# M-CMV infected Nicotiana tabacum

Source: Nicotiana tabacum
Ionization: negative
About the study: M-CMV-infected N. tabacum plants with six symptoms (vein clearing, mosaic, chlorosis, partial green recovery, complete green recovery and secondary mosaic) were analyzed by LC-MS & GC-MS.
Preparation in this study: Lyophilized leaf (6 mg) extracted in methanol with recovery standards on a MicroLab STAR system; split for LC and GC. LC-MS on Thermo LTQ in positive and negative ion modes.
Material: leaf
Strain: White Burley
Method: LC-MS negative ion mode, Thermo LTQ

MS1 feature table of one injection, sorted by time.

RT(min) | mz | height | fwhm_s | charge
2.96 | 733.3 | 4.9e2 | 3 | -
2.96 | 351.0 | 1.3e3 | 2 | -
2.96 | 206.4 | 1.2e3 | 2 | -
2.96 | 464.2 | 1.0e3 | 2 | -
2.96 | 533.2 | 6.9e2 | 4 | -
2.97 | 414.3 | 4.2e3 | 2 | 1
2.97 | 593.3 | 4.2e3 | 2 | 1
2.97 | 539.1 | 6.0e2 | 2 | -
2.97 | 463.1 | 4.9e2 | 5 | -
2.97 | 296.3 | 4.8e2 | 10 | -
2.98 | 855.3 | 1.5e3 | 2 | 1
2.98 | 744.2 | 6.9e2 | 3 | -
2.98 | 434.3 | 4.9e2 | 3 | -
2.99 | 519.1 | 1.8e3 | 3 | 1
2.99 | 427.1 | 1.7e3 | 2 | 1
2.99 | 293.2 | 1.4e3 | 2 | -
2.99 | 499.1 | 1.2e3 | 3 | -
2.99 | 222.2 | 9.9e2 | 9 | -
2.99 | 727.1 | 6.5e2 | 3 | -
3.00 | 481.2 | 1.9e3 | 8 | -
3.00 | 251.0 | 1.2e3 | 5 | -
3.00 | 554.5 | 1.0e3 | 3 | -
3.00 | 490.3 | 5.4e2 | 4 | -
3.01 | 250.3 | 2.6e3 | 6 | -
3.01 | 331.2 | 1.6e3 | 2 | -
3.01 | 224.2 | 1.3e3 | 4 | -
3.01 | 222.9 | 1.3e3 | 11 | -
3.01 | 220.3 | 1.1e3 | 5 | -
3.01 | 596.2 | 4.9e2 | 5 | -
3.01 | 449.2 | 2.6e3 | 4 | -
3.01 | 411.2 | 1.0e3 | 3 | -
3.02 | 686.3 | 2.1e3 | 3 | -
3.02 | 412.3 | 5.5e2 | 5 | -
3.02 | 614.5 | 5.1e2 | 3 | -
3.02 | 585.5 | 4.7e2 | 7 | -
3.03 | 358.3 | 5.2e2 | 5 | -
3.04 | 477.3 | 9.1e2 | 2 | -
3.04 | 188.2 | 7.5e2 | 7 | -
3.04 | 375.2 | 6.6e2 | 4 | -
3.04 | 397.0 | 5.8e2 | 4 | -
3.04 | 372.3 | 5.5e2 | 5 | -
3.04 | 328.8 | 5.4e2 | 5 | -
3.05 | 192.9 | 1.9e3 | 12 | -
3.05 | 404.3 | 5.9e2 | 5 | -
3.05 | 370.3 | 4.8e2 | 3 | -
3.05 | 619.3 | 4.8e2 | 5 | -
3.06 | 90.2 | 2.3e3 | 15 | -
3.06 | 177.1 | 2.1e3 | 10 | -
3.06 | 357.3 | 1.2e3 | 8 | -
3.06 | 320.1 | 5.9e2 | 6 | -
3.06 | 643.2 | 5.5e2 | 5 | -
3.06 | 821.3 | 5.4e2 | 5 | -
3.06 | 221.1 | 1.4e3 | 3 | -
3.06 | 368.8 | 1.3e3 | 2 | -
3.06 | 258.6 | 6.9e2 | 10 | -
3.06 | 324.9 | 5.9e2 | 6 | -
3.07 | 485.3 | 2.7e3 | 2 | 1
3.07 | 684.2 | 1.5e3 | 3 | -
3.07 | 228.9 | 1.4e3 | 12 | -
3.07 | 263.1 | 1.2e3 | 3 | -
3.07 | 317.2 | 9.5e2 | 5 | -
3.07 | 248.1 | 9.2e2 | 4 | -
3.07 | 507.3 | 7.7e2 | 4 | -
3.08 | 551.3 | 8.8e2 | 2 | -
3.08 | 615.2 | 8.3e2 | 3 | -
3.08 | 670.2 | 7.6e2 | 3 | -
3.08 | 362.1 | 6.4e2 | 6 | -
3.08 | 616.2 | 6.1e2 | 4 | 1
3.08 | 671.3 | 5.7e2 | 6 | -
3.09 | 448.1 | 2.5e3 | 3 | -
3.09 | 249.2 | 2.1e3 | 5 | -
3.09 | 421.2 | 1.9e3 | 2 | 1
3.09 | 724.4 | 1.2e3 | 3 | 1
3.09 | 350.9 | 9.4e2 | 4 | -
3.09 | 746.3 | 6.0e2 | 3 | 1
3.09 | 451.0 | 6.0e2 | 2 | -
3.09 | 407.1 | 5.8e2 | 3 | -
3.09 | 416.4 | 5.8e2 | 4 | -
3.09 | 402.2 | 5.5e2 | 7 | -
3.09 | 608.5 | 5.3e2 | 5 | -
3.09 | 740.2 | 4.9e2 | 4 | -
3.09 | 265.0 | 4.8e2 | 9 | -
3.10 | 445.3 | 2.7e3 | 3 | 1
3.10 | 417.1 | 1.1e3 | 3 | -
3.10 | 341.2 | 9.3e2 | 3 | -
3.10 | 365.0 | 7.2e2 | 5 | -
3.11 | 645.6 | 1.4e3 | 5 | -
3.11 | 478.3 | 9.8e2 | 5 | -
3.11 | 479.4 | 2.7e3 | 3 | 1
3.11 | 645.1 | 1.3e3 | 3 | -
3.11 | 597.2 | 4.7e2 | 6 | -
3.12 | 479.2 | 2.7e3 | 5 | 1
3.12 | 259.0 | 6.4e2 | 11 | -
3.12 | 564.3 | 4.7e2 | 4 | -
3.13 | 225.1 | 3.6e3 | 3 | -
3.13 | 206.9 | 2.9e3 | 6 | -
3.13 | 430.2 | 1.8e3 | 4 | -
3.13 | 222.5 | 1.0e3 | 5 | -
3.13 | 409.2 | 7.5e2 | 3 | -
3.14 | 214.2 | 2.3e3 | 3 | -
3.14 | 869.4 | 1.5e3 | 3 | 1
3.14 | 450.2 | 1.2e3 | 3 | -
3.14 | 423.2 | 9.2e2 | 3 | -
3.14 | 453.1 | 8.9e2 | 2 | -
3.14 | 425.1 | 8.6e2 | 4 | -
3.14 | 433.3 | 8.1e2 | 7 | -
3.14 | 489.5 | 7.4e2 | 4 | -
3.14 | 391.3 | 6.0e2 | 5 | -
3.14 | 643.2 | 5.7e2 | 2 | -
3.14 | 353.1 | 5.1e2 | 4 | -
3.15 | 160.2 | 8.3e2 | 13 | -
3.16 | 300.2 | 1.3e3 | 3 | -
3.16 | 633.1 | 6.0e2 | 2 | -
3.16 | 514.7 | 1.5e3 | 2 | -
3.16 | 361.4 | 1.4e3 | 4 | 1
3.16 | 630.0 | 8.5e2 | 3 | -
3.16 | 393.2 | 8.3e2 | 4 | 1
3.16 | 586.0 | 8.0e2 | 4 | -
3.16 | 403.3 | 6.8e2 | 6 | -
3.16 | 995.0 | 6.5e2 | 3 | -
3.16 | 342.1 | 5.6e2 | 4 | -
3.17 | 507.0 | 4.7e3 | 2 | 1
3.17 | 511.1 | 4.5e3 | 2 | 1
3.17 | 752.0 | 3.6e3 | 2 | 1
3.17 | 290.0 | 3.4e3 | 2 | 1
3.17 | 754.1 | 3.1e3 | 2 | 1
3.17 | 287.9 | 3.0e3 | 2 | -
3.17 | 770.0 | 2.9e3 | 2 | 1
3.17 | 280.0 | 2.9e3 | 3 | -
3.17 | 768.0 | 2.7e3 | 2 | -
3.17 | 327.2 | 2.5e3 | 4 | -
3.17 | 277.9 | 2.5e3 | 2 | -
3.17 | 766.1 | 1.8e3 | 2 | 1
3.17 | 756.0 | 1.7e3 | 2 | 1
3.17 | 996.6 | 1.7e3 | 3 | -
3.17 | 764.1 | 1.5e3 | 2 | 1
3.17 | 305.0 | 1.5e3 | 2 | -
3.17 | 429.2 | 1.4e3 | 4 | -
3.17 | 684.3 | 1.4e3 | 2 | 1
3.17 | 773.9 | 1.3e3 | 2 | -
3.17 | 750.2 | 1.1e3 | 2 | -
3.17 | 303.1 | 9.6e2 | 2 | -
3.17 | 527.0 | 8.7e2 | 2 | 1
3.17 | 314.1 | 8.5e2 | 5 | -
3.17 | 304.1 | 8.4e2 | 3 | -
3.17 | 282.0 | 8.0e2 | 1 | -
3.17 | 424.1 | 7.5e2 | 4 | -
3.17 | 418.4 | 6.7e2 | 17 | -
3.17 | 419.4 | 6.3e2 | 3 | -
3.17 | 503.4 | 5.0e2 | 7 | -
3.17 | 550.3 | 4.8e2 | 9 | -
3.18 | 716.3 | 3.6e3 | 4 | 1
3.18 | 484.2 | 3.4e3 | 2 | -
3.18 | 521.3 | 2.1e3 | 4 | -
3.18 | 777.1 | 1.8e3 | 3 | -
3.18 | 775.9 | 1.8e3 | 2 | -
3.18 | 307.1 | 1.5e3 | 2 | 1
3.18 | 289.1 | 1.0e3 | 2 | -
3.18 | 751.3 | 9.8e2 | 4 | -
3.18 | 302.0 | 8.2e2 | 3 | -
3.18 | 526.2 | 7.6e2 | 2 | -
3.18 | 339.9 | 7.2e2 | 2 | -
3.18 | 422.0 | 6.8e2 | 3 | -
3.18 | 542.4 | 6.6e2 | 11 | -
3.18 | 515.3 | 6.4e2 | 5 | -
3.18 | 427.2 | 6.2e2 | 8 | -
3.18 | 709.2 | 5.7e2 | 4 | 1
3.18 | 626.1 | 5.7e2 | 2 | -
3.18 | 529.2 | 5.4e2 | 6 | -
3.18 | 426.2 | 5.2e2 | 6 | -
3.18 | 524.9 | 5.1e2 | 2 | -
3.18 | 673.4 | 5.0e2 | 5 | -
3.19 | 226.2 | 3.3e3 | 2 | -
3.19 | 543.1 | 1.1e3 | 5 | -
3.19 | 210.6 | 8.7e2 | 4 | -
3.19 | 473.5 | 7.9e2 | 4 | -
3.19 | 653.9 | 7.4e2 | 3 | -
3.19 | 805.4 | 5.6e2 | 4 | -
3.20 | 228.3 | 1.8e3 | 5 | -
3.20 | 597.5 | 1.4e3 | 2 | -
3.20 | 411.2 | 8.8e2 | 3 | 1
3.20 | 339.2 | 6.7e2 | 3 | -
3.20 | 428.2 | 5.7e2 | 8 | -
3.20 | 659.2 | 5.3e2 | 4 | -
3.20 | 658.1 | 5.2e2 | 2 | -
3.20 | 410.1 | 5.0e2 | 6 | -
3.20 | 235.3 | 5.0e2 | 2 | -
3.20 | 570.3 | 4.8e2 | 6 | -
3.20 | 593.0 | 4.8e2 | 8 | -
3.20 | 839.2 | 4.8e2 | 4 | 1
3.20 | 456.8 | 1.6e3 | 3 | -
3.20 | 443.4 | 9.8e2 | 3 | -
3.20 | 311.2 | 8.1e2 | 4 | -
3.20 | 465.1 | 5.9e2 | 3 | -
3.20 | 475.5 | 5.1e2 | 5 | -
3.21 | 451.3 | 1.1e3 | 2 | 1
3.21 | 275.2 | 6.5e2 | 4 | -
3.21 | 690.2 | 5.4e2 | 4 | -
3.21 | 345.3 | 5.1e2 | 5 | -
3.21 | 531.4 | 5.1e2 | 4 | -
3.21 | 686.4 | 5.0e2 | 3 | -
3.22 | 444.2 | 2.9e3 | 3 | 1
3.22 | 236.9 | 1.9e3 | 11 | -
3.22 | 467.3 | 1.1e3 | 3 | 1
3.22 | 533.4 | 6.7e2 | 5 | -
3.22 | 405.1 | 6.6e2 | 4 | -
3.22 | 693.3 | 5.9e2 | 6 | -
3.22 | 437.4 | 5.2e2 | 7 | -
3.22 | 678.3 | 4.8e2 | 3 | -
3.22 | 265.0 | 4.8e2 | 2 | -
3.22 | 462.2 | 4.8e2 | 4 | -
3.23 | 399.1 | 8.2e2 | 2 | -
3.23 | 398.4 | 5.2e2 | 3 | -
3.24 | 573.2 | 1.5e3 | 7 | 1
3.24 | 315.0 | 1.2e3 | 13 | -
3.24 | 486.4 | 1.0e3 | 4 | -
3.24 | 348.7 | 7.4e2 | 2 | -
3.24 | 487.4 | 5.9e2 | 3 | -
3.25 | 571.1 | 2.3e3 | 6 | 1
3.25 | 557.2 | 1.4e3 | 5 | 1
3.25 | 315.3 | 1.3e3 | 3 | -
3.25 | 657.4 | 8.3e2 | 3 | -
3.25 | 742.8 | 5.5e2 | 5 | -
3.25 | 576.4 | 5.1e2 | 12 | -
3.25 | 238.2 | 4.7e2 | 14 | -
3.25 | 412.7 | 9.7e2 | 9 | -
3.25 | 523.3 | 9.5e2 | 3 | -
3.25 | 575.4 | 7.6e2 | 4 | -
3.25 | 258.9 | 7.1e2 | 27 | -
3.25 | 314.5 | 6.8e2 | 5 | -
3.25 | 615.2 | 6.0e2 | 6 | 1
3.25 | 176.3 | 4.8e2 | 6 | -
3.25 | 371.3 | 4.7e2 | 2 | -
3.26 | 731.2 | 2.0e3 | 2 | -
3.26 | 111.1 | 1.7e3 | 14 | -
3.26 | 139.1 | 1.2e3 | 109 | -
3.26 | 373.1 | 9.6e2 | 4 | -
3.26 | 585.1 | 6.6e2 | 4 | -
3.26 | 579.0 | 5.9e2 | 4 | -
3.26 | 457.7 | 5.0e2 | 2 | -
3.27 | 670.2 | 7.4e2 | 3 | 1
3.27 | 347.2 | 6.7e2 | 3 | -
3.27 | 597.1 | 6.4e2 | 4 | -
3.27 | 459.4 | 6.0e2 | 4 | -
3.27 | 501.7 | 5.9e2 | 3 | -
3.27 | 355.1 | 5.7e2 | 4 | -
3.27 | 578.5 | 5.7e2 | 5 | -
3.27 | 596.2 | 5.4e2 | 9 | -
3.27 | 258.3 | 4.9e2 | 5 | -
3.28 | 381.3 | 2.7e3 | 4 | -
3.28 | 595.2 | 6.4e2 | 8 | -
3.28 | 730.4 | 5.6e2 | 5 | -
3.28 | 579.4 | 4.8e2 | 9 | -
3.29 | 160.3 | 9.3e2 | 7 | -
3.29 | 301.1 | 4.7e2 | 5 | -
3.30 | 90.2 | 2.0e3 | 4 | -
3.30 | 482.4 | 1.2e3 | 4 | -
3.30 | 192.2 | 9.5e2 | 7 | -
3.30 | 577.4 | 7.9e2 | 7 | -
3.30 | 174.1 | 6.4e2 | 5 | -
3.30 | 388.8 | 5.9e2 | 6 | -
3.30 | 372.7 | 5.8e2 | 6 | -
3.30 | 475.3 | 1.4e3 | 2 | -
3.30 | 236.6 | 1.3e3 | 15 | -
3.30 | 428.4 | 8.1e2 | 3 | -
3.30 | 353.1 | 5.3e2 | 4 | -
3.30 | 565.0 | 5.1e2 | 7 | -
3.31 | 429.1 | 2.7e3 | 3 | 1
3.31 | 518.7 | 2.3e3 | 3 | 1
3.31 | 415.2 | 1.8e3 | 5 | -
3.31 | 805.4 | 1.5e3 | 2 | 1
3.31 | 417.3 | 1.5e3 | 3 | -
3.31 | 317.2 | 1.0e3 | 9 | -
3.31 | 626.5 | 8.9e2 | 2 | -
3.31 | 267.0 | 6.9e2 | 10 | -
3.31 | 110.1 | 6.1e2 | 60 | -
3.31 | 479.2 | 5.8e2 | 16 | -
3.32 | 470.2 | 1.5e3 | 2 | -
3.32 | 625.2 | 1.2e3 | 4 | -
3.32 | 330.3 | 1.0e3 | 2 | -
3.32 | 382.3 | 6.3e2 | 10 | -
3.32 | 559.6 | 5.8e2 | 3 | -
3.33 | 837.4 | 1.2e3 | 4 | 1
3.33 | 803.1 | 8.6e2 | 3 | 1
3.33 | 401.1 | 6.6e2 | 26 | -
3.33 | 323.2 | 6.2e2 | 5 | -
3.34 | 476.3 | 1.3e3 | 3 | -
3.34 | 273.1 | 7.4e2 | 6 | -
3.34 | 478.3 | 5.7e2 | 6 | -
3.34 | 690.5 | 5.0e2 | 10 | -
3.35 | 717.3 | 8.9e2 | 5 | -
3.35 | 604.5 | 6.4e2 | 8 | 1
3.35 | 364.7 | 5.3e2 | 8 | -
3.35 | 482.2 | 4.9e2 | 7 | -
3.36 | 215.0 | 1.3e3 | 4 | -
3.36 | 686.3 | 9.1e2 | 5 | -
3.36 | 224.2 | 8.8e2 | 7 | -
3.36 | 604.9 | 8.2e2 | 5 | -
3.36 | 416.3 | 6.8e2 | 6 | -
3.36 | 328.3 | 5.2e2 | 3 | -
3.36 | 580.2 | 4.9e2 | 5 | -
3.36 | 417.3 | 4.2e3 | 2 | 1
3.36 | 265.3 | 1.1e3 | 5 | -
3.36 | 341.2 | 1.0e3 | 3 | -
3.36 | 441.2 | 8.3e2 | 4 | -
3.36 | 236.2 | 7.4e2 | 4 | -
3.36 | 465.1 | 6.2e2 | 6 | -
3.36 | 407.8 | 5.1e2 | 5 | -
3.36 | 82.1 | 4.8e2 | 4 | -
3.37 | 521.0 | 2.6e3 | 4 | -
3.37 | 193.0 | 1.4e3 | 28 | -
3.37 | 197.1 | 1.4e3 | 7 | -
3.37 | 322.1 | 8.1e2 | 3 | -
3.37 | 272.2 | 6.7e2 | 9 | -
3.37 | 258.4 | 6.0e2 | 4 | -
3.37 | 342.3 | 5.1e2 | 10 | -
3.38 | 431.1 | 3.4e3 | 3 | -
3.38 | 249.1 | 2.3e3 | 4 | -
3.38 | 385.2 | 1.4e3 | 2 | 1
3.38 | 386.6 | 5.5e2 | 9 | -
3.39 | 86.3 | 1.7e3 | 10 | -
3.39 | 266.4 | 6.9e2 | 7 | -
3.39 | 391.2 | 6.0e2 | 9 | -
3.40 | 170.1 | 2.0e3 | 72 | -
3.40 | 625.2 | 1.4e3 | 3 | 1
3.40 | 356.7 | 5.4e2 | 5 | -
3.40 | 293.0 | 5.3e2 | 4 | -
3.41 | 300.3 | 1.2e3 | 4 | -
3.41 | 685.4 | 1.2e3 | 2 | -
3.41 | 240.1 | 8.6e2 | 3 | -
3.41 | 381.2 | 7.7e2 | 4 | -
3.41 | 627.2 | 5.4e2 | 6 | -
3.41 | 693.4 | 5.0e2 | 7 | -
3.41 | 160.2 | 1.3e3 | 12 | -
3.41 | 439.2 | 6.1e2 | 8 | -
3.42 | 90.3 | 3.6e3 | 5 | -
3.42 | 819.3 | 1.3e3 | 4 | -
3.42 | 388.6 | 6.7e2 | 10 | -
3.42 | 505.2 | 4.9e2 | 3 | -
3.43 | 343.2 | 2.8e3 | 4 | 1
3.43 | 444.3 | 1.0e3 | 3 | 1
3.43 | 421.2 | 4.9e2 | 14 | -
3.43 | 921.0 | 4.8e2 | 3 | 1
3.44 | 245.0 | 4.0e3 | 2 | 1
3.44 | 243.0 | 3.9e3 | 3 | -
3.44 | 517.2 | 1.0e3 | 3 | -
3.44 | 204.1 | 7.4e2 | 9 | -
3.44 | 500.2 | 5.1e2 | 5 | -
3.45 | 569.2 | 8.1e2 | 3 | -
3.45 | 263.1 | 8.0e2 | 3 | -
3.45 | 392.9 | 6.5e2 | 4 | -
3.45 | 312.3 | 4.8e2 | 7 | -
3.46 | 837.3 | 4.1e3 | 3 | 1
3.46 | 466.4 | 4.8e2 | 25 | -
3.46 | 250.9 | 2.1e3 | 18 | -
3.46 | 221.1 | 1.9e3 | 3 | -
3.46 | 477.2 | 1.1e3 | 4 | -
3.46 | 331.1 | 8.4e2 | 4 | -
3.46 | 402.1 | 7.6e2 | 2 | -
3.46 | 814.3 | 7.5e2 | 3 | -
3.46 | 453.1 | 7.4e2 | 5 | -
3.46 | 518.3 | 7.0e2 | 5 | -
3.46 | 598.0 | 6.4e2 | 2 | 1
3.46 | 404.1 | 5.7e2 | 5 | -
3.46 | 954.2 | 5.1e2 | 4 | -
3.47 | 252.1 | 1.4e3 | 3 | -
3.47 | 523.5 | 6.7e2 | 4 | -
3.47 | 502.5 | 5.0e2 | 3 | -
3.47 | 665.1 | 4.8e2 | 10 | -
3.48 | 142.1 | 3.7e3 | 3 | -
3.48 | 254.5 | 2.2e3 | 46 | -
3.48 | 417.3 | 1.5e3 | 2 | -
3.48 | 514.4 | 6.8e2 | 3 | -
3.48 | 289.1 | 5.7e2 | 10 | -
3.48 | 353.2 | 5.6e2 | 4 | -
3.48 | 747.4 | 4.8e2 | 4 | -
3.48 | 488.4 | 4.8e2 | 7 | -
3.49 | 560.7 | 5.3e2 | 5 | -
3.49 | 853.3 | 5.2e2 | 8 | -
3.50 | 337.1 | 7.7e2 | 4 | -
3.50 | 709.4 | 6.9e2 | 6 | 1
3.50 | 628.7 | 6.8e2 | 4 | -
3.50 | 541.2 | 6.2e2 | 5 | -
3.50 | 435.2 | 6.2e2 | 3 | -
3.50 | 480.4 | 6.0e2 | 7 | -
3.50 | 595.0 | 5.1e2 | 4 | -
3.50 | 560.1 | 5.0e2 | 14 | -
3.51 | 355.0 | 2.5e3 | 3 | -
3.51 | 250.4 | 2.1e3 | 6 | -
3.51 | 311.2 | 9.8e2 | 4 | -
3.51 | 602.1 | 9.8e2 | 2 | -
3.51 | 307.2 | 8.5e2 | 8 | -
3.51 | 295.2 | 5.9e2 | 13 | -
3.51 | 485.2 | 5.2e2 | 3 | -
3.51 | 585.0 | 4.8e2 | 7 | -
3.51 | 549.3 | 2.5e3 | 4 | 1
3.51 | 666.4 | 8.9e2 | 1 | -
3.51 | 451.3 | 7.0e2 | 2 | -
3.51 | 484.2 | 6.7e2 | 6 | -
3.51 | 578.4 | 6.6e2 | 7 | 1
